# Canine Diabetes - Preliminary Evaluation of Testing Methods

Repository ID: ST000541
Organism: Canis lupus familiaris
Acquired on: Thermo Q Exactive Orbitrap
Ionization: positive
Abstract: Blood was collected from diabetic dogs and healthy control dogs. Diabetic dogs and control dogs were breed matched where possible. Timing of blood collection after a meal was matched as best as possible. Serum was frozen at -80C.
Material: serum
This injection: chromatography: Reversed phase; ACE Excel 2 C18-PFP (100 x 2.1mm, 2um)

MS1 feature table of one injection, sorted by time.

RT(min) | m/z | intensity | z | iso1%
7.87 | 140.5517 | 9.0e4 | - | -
7.89 | 79.0178 | 4.5e5 | - | -
7.89 | 223.0936 | 1.1e5 | - | -
7.89 | 281.1356 | 1.1e5 | - | -
7.89 | 73.5316 | 1.0e5 | - | -
7.89 | 255.9433 | 9.1e4 | - | -
7.89 | 341.1562 | 8.0e4 | - | -
7.91 | 129.0545 | 6.5e5 | - | -
7.91 | 148.0334 | 3.9e5 | - | -
7.91 | 175.0597 | 2.2e5 | - | -
7.91 | 172.9560 | 1.3e5 | - | -
7.91 | 164.5337 | 7.8e4 | - | -
7.92 | 216.1378 | 8.5e5 | 1 | 15
7.92 | 245.1853 | 1.0e5 | - | -
7.95 | 265.1176 | 3.9e5 | - | -
7.95 | 328.2320 | 8.6e4 | - | -
7.96 | 192.1048 | 7.3e5 | - | -
7.96 | 82.0221 | 6.0e5 | - | -
7.96 | 83.5169 | 2.0e5 | - | -
7.96 | 250.1100 | 9.5e4 | - | -
7.98 | 263.1019 | 9.1e5 | 1 | 16
7.98 | 476.3058 | 3.9e5 | - | -
7.98 | 305.0945 | 3.0e5 | - | -
7.98 | 337.0884 | 2.1e5 | - | -
7.98 | 176.0372 | 1.8e5 | - | -
7.98 | 247.1435 | 1.1e5 | - | -
7.98 | 88.5090 | 8.5e4 | - | -
7.99 | 377.1447 | 2.7e5 | - | -
7.99 | 90.5068 | 1.6e5 | - | -
8.00 | 136.1119 | 1.5e5 | - | -
8.00 | 82.0192 | 1.0e5 | - | -
8.01 | 267.1198 | 2.1e5 | - | -
8.01 | 227.1272 | 1.2e5 | - | -
8.03 | 155.1175 | 4.6e5 | - | -
8.03 | 197.0781 | 2.1e5 | - | -
8.03 | 77.9985 | 1.6e5 | - | -
8.03 | 278.1380 | 1.3e5 | - | -
8.03 | 275.1054 | 1.0e5 | - | -
8.04 | 156.1017 | 9.2e5 | - | -
8.04 | 132.1017 | 4.7e5 | - | -
8.04 | 168.0729 | 3.6e5 | - | -
8.04 | 86.0963 | 1.5e5 | - | -
8.04 | 156.5650 | 1.5e5 | - | -
8.04 | 239.0883 | 9.9e4 | - | -
8.04 | 253.0848 | 9.3e4 | - | -
8.05 | 149.0231 | 2.9e5 | 1 | 9
8.05 | 243.1333 | 1.7e5 | - | -
8.05 | 274.1642 | 1.3e5 | - | -
8.05 | 144.0204 | 9.3e4 | - | -
8.05 | 90.0085 | 9.1e4 | - | -
8.07 | 293.1902 | 1.9e5 | 2 | 37
8.07 | 309.1301 | 8.6e4 | - | -
8.08 | 253.1404 | 1.2e5 | - | -
8.08 | 271.1145 | 8.6e4 | - | -
8.09 | 160.0966 | 4.1e5 | - | -
8.09 | 275.1382 | 3.0e5 | - | -
8.09 | 140.5518 | 1.9e5 | - | -
8.09 | 269.1353 | 1.6e5 | - | -
8.09 | 161.0651 | 1.2e5 | - | -
8.09 | 127.1115 | 1.1e5 | - | -
8.09 | 149.5570 | 9.4e4 | - | -
8.09 | 142.0861 | 8.8e4 | - | -
8.10 | 146.0929 | 5.5e5 | - | -
8.10 | 171.0914 | 5.3e5 | 1 | 14
8.10 | 79.0178 | 4.3e5 | - | -
8.10 | 169.0757 | 3.8e5 | - | -
8.10 | 173.1071 | 3.4e5 | - | -
8.10 | 169.0519 | 2.4e5 | - | -
8.10 | 130.0650 | 2.0e5 | - | -
8.10 | 124.0756 | 8.9e4 | - | -
8.10 | 253.1042 | 8.2e4 | - | -
8.12 | 329.1562 | 3.1e5 | 1 | 16
8.12 | 143.0700 | 1.7e5 | - | -
8.12 | 281.1355 | 1.4e5 | - | -
8.12 | 219.1112 | 1.1e5 | - | -
8.12 | 297.1306 | 8.9e4 | - | -
8.13 | 442.2655 | 2.2e5 | - | -
8.13 | 373.1742 | 1.0e5 | - | -
8.13 | 330.2027 | 9.4e4 | - | -
8.14 | 166.0861 | 2.6e5 | - | -
8.14 | 83.5169 | 2.1e5 | - | -
8.14 | 91.5045 | 8.1e4 | - | -
8.16 | 169.0856 | 2.5e5 | - | -
8.17 | 185.0804 | 3.9e5 | 1 | 9
8.17 | 283.1143 | 1.0e5 | - | -
8.17 | 152.0703 | 9.6e4 | - | -
8.17 | 97.5338 | 8.3e4 | - | -
8.18 | 90.5065 | 1.4e5 | - | -
8.18 | 747.8572 | 1.4e5 | - | -
8.18 | 102.0633 | 1.3e5 | - | -
8.18 | 239.1383 | 1.1e5 | - | -
8.20 | 267.1197 | 2.6e5 | - | -
8.20 | 248.2213 | 1.5e5 | - | -
8.20 | 90.5495 | 1.0e5 | - | -
8.21 | 211.0937 | 1.8e5 | - | -
8.21 | 295.1504 | 1.2e5 | - | -
8.21 | 272.1848 | 1.2e5 | - | -
8.21 | 329.1561 | 1.2e5 | - | -
8.22 | 82.0191 | 1.3e5 | - | -
8.22 | 211.1436 | 7.5e4 | - | -
8.23 | 148.0614 | 7.2e5 | - | -
8.23 | 188.1277 | 6.1e5 | - | -
8.23 | 196.0940 | 5.9e5 | - | -
8.23 | 170.1172 | 5.8e5 | - | -
8.23 | 253.0851 | 4.7e5 | - | -
8.23 | 210.1095 | 4.1e5 | - | -
8.23 | 155.5457 | 3.3e5 | 2 | 18
8.23 | 136.0517 | 2.6e5 | - | -
8.23 | 139.5709 | 2.5e5 | - | -
8.23 | 127.0464 | 2.2e5 | - | -
8.23 | 269.1355 | 1.7e5 | - | -
8.23 | 294.1119 | 1.7e5 | - | -
8.23 | 218.0757 | 1.4e5 | - | -
8.23 | 157.0671 | 1.3e5 | - | -
8.23 | 149.5560 | 1.3e5 | - | -
8.23 | 269.0572 | 1.0e5 | - | -
8.24 | 102.0607 | 2.3e5 | - | -
8.24 | 263.1382 | 1.5e5 | - | -
8.24 | 77.9985 | 1.5e5 | - | -
8.26 | 313.1612 | 1.0e5 | - | -
8.27 | 157.5440 | 8.8e5 | - | -
8.27 | 137.0308 | 4.0e5 | - | -
8.27 | 90.5066 | 1.6e5 | - | -
8.27 | 146.0362 | 1.3e5 | - | -
8.27 | 202.1439 | 1.2e5 | - | -
8.27 | 265.1040 | 1.0e5 | - | -
8.27 | 91.0537 | 1.0e5 | - | -
8.27 | 249.2427 | 9.8e4 | 2 | 36
8.27 | 178.0571 | 9.4e4 | - | -
8.27 | 295.1145 | 9.1e4 | - | -
8.28 | 73.5316 | 1.2e5 | - | -
8.28 | 334.0160 | 8.0e4 | - | -
8.30 | 342.2478 | 1.3e5 | - | -
8.30 | 116.1067 | 8.8e4 | - | -
8.30 | 347.2031 | 8.3e4 | - | -
8.31 | 82.0220 | 5.6e5 | - | -
8.31 | 334.1387 | 1.5e5 | - | -
8.32 | 192.1014 | 2.6e5 | - | -
8.34 | 271.1145 | 4.1e5 | - | -
8.34 | 137.1322 | 1.7e5 | - | -
8.34 | 204.1225 | 1.4e5 | - | -
8.34 | 231.1223 | 1.2e5 | - | -
8.35 | 79.0178 | 3.6e5 | - | -
8.35 | 73.5316 | 1.4e5 | - | -
8.35 | 313.1614 | 1.0e5 | - | -
8.35 | 283.1511 | 8.8e4 | - | -
8.36 | 234.1311 | 3.8e5 | - | -
8.36 | 269.1355 | 1.3e5 | - | -
8.36 | 151.1115 | 1.1e5 | - | -
8.36 | 186.1120 | 8.9e4 | - | -
8.38 | 209.1143 | 3.4e5 | - | -
8.38 | 180.0804 | 3.4e5 | 1 | 16
8.38 | 186.0184 | 1.7e5 | - | -
8.38 | 169.1219 | 1.7e5 | 1 | 17
8.38 | 130.5088 | 1.5e5 | - | -
8.38 | 235.0934 | 1.0e5 | - | -
8.38 | 310.1312 | 8.6e4 | - | -
8.38 | 283.1144 | 8.5e4 | - | -
8.39 | 194.1148 | 8.7e5 | 1 | 10
8.39 | 199.9871 | 6.1e5 | - | -
8.39 | 172.1328 | 5.2e5 | 1 | 11
8.39 | 295.1144 | 3.5e5 | 1 | 16
8.39 | 102.0063 | 2.7e5 | - | -
8.39 | 168.1091 | 1.3e5 | - | -
8.39 | 150.1275 | 1.3e5 | - | -
8.39 | 290.1591 | 1.2e5 | - | -
8.40 | 251.1846 | 2.9e5 | 1 | 15
8.42 | 169.0756 | 8.2e5 | 1 | 11
8.42 | 82.0221 | 5.8e5 | - | -
8.42 | 273.1665 | 3.5e5 | 1 | 15
8.42 | 95.0438 | 2.2e5 | - | -
8.42 | 83.5169 | 2.0e5 | - | -
8.42 | 205.0967 | 1.5e5 | - | -
8.43 | 271.1145 | 4.4e5 | - | -
8.43 | 204.1225 | 2.8e5 | - | -
8.43 | 90.5068 | 1.8e5 | - | -
8.43 | 209.0916 | 1.6e5 | - | -
8.43 | 386.2738 | 1.2e5 | - | -
8.43 | 166.0861 | 1.1e5 | - | -
8.43 | 255.1199 | 9.4e4 | - | -
8.43 | 265.1041 | 8.6e4 | - | -
8.44 | 109.1012 | 2.9e5 | - | -
8.44 | 192.0648 | 1.8e5 | - | -
8.44 | 127.1115 | 1.8e5 | - | -
8.44 | 77.9985 | 1.6e5 | - | -
8.44 | 73.5316 | 1.3e5 | - | -
8.45 | 164.0736 | 6.8e5 | - | -
8.45 | 130.0497 | 6.5e5 | - | -
8.45 | 147.0471 | 5.2e5 | - | -
8.45 | 152.0376 | 4.0e5 | - | -
8.45 | 118.0683 | 3.5e5 | - | -
8.45 | 160.0788 | 3.0e5 | - | -
8.45 | 143.0324 | 3.0e5 | - | -
8.45 | 188.0735 | 1.6e5 | - | -
8.45 | 184.0587 | 1.6e5 | - | -
8.45 | 285.0573 | 1.3e5 | - | -
8.45 | 151.0183 | 1.1e5 | - | -
8.45 | 82.0191 | 1.1e5 | - | -
8.45 | 164.5430 | 9.7e4 | - | -
8.46 | 83.5168 | 2.0e5 | - | -
